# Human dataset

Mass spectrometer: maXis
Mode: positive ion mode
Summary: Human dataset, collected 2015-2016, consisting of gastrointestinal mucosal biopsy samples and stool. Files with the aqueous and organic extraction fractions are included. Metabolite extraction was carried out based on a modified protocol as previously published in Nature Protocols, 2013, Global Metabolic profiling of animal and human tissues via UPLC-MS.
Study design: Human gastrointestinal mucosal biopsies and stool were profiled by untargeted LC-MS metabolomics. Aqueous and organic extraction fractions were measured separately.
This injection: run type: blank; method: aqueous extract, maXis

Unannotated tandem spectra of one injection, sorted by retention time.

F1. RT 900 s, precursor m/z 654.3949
strong (>30%): 654.3967
medium (5-30%): 133.0734 141.1506 175.1207 177.0934 199.1046 199.1841 329.2150 431.2228 652.4792

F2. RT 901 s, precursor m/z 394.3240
strong (>30%): 394.3240
medium (5-30%): 134.0892 323.2414
weak (<5%): 135.0917 174.9757 183.0132 188.9951 197.0539 245.0638 324.2411

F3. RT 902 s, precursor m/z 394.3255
strong (>30%): 394.3265
medium (5-30%): 134.0889 322.2340
weak (<5%): 116.9633 156.9688 174.9782 184.9766 190.9911 323.2410 349.2215

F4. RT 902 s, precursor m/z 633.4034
strong (>30%): 633.4072
medium (5-30%): 94.1029 174.9854 177.1007 259.2126 286.2038 437.2280 588.0958 621.3871 631.4248

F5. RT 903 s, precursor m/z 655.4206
strong (>30%): 653.4292 655.4160
medium (5-30%): 117.0877 177.1006 214.1431 287.1824 343.2020 593.3527 635.0597 653.7421

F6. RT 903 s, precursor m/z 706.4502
strong (>30%): 706.4478
medium (5-30%): 166.0827 177.1016 184.0557 194.1078 213.0979 219.1490 649.7119 703.1097 703.4435

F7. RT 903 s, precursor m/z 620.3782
strong (>30%): 539.9764 557.9847
medium (5-30%): 331.9375 393.9487 413.9543 455.9614 475.9677 477.9654 540.9818 620.3783

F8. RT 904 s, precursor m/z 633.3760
strong (>30%): 633.3808
medium (5-30%): 117.0800 185.1345 328.1660 387.2032 483.2744 563.3294 597.2988 611.0273 630.3797

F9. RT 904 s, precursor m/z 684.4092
strong (>30%): 684.4058
medium (5-30%): 133.0732 155.0826 199.1833 203.0736 255.1366 447.2495 682.0959 682.4214 682.7318

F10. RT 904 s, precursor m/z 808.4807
strong (>30%): 808.4733
medium (5-30%): 141.1525 158.9497 332.7985 363.8750 648.3675 736.4168 805.5168 806.5127 806.9470

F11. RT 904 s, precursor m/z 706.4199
strong (>30%): 229.1949 706.4169
medium (5-30%): 117.0784 133.0745 184.8701 329.1606 331.1766 345.1556 551.2817 703.7392

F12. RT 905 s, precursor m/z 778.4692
strong (>30%): 778.4662
medium (5-30%): 117.0786 133.0730 141.1506 178.0969 311.1730 313.1679 346.7610 737.9225 776.5219
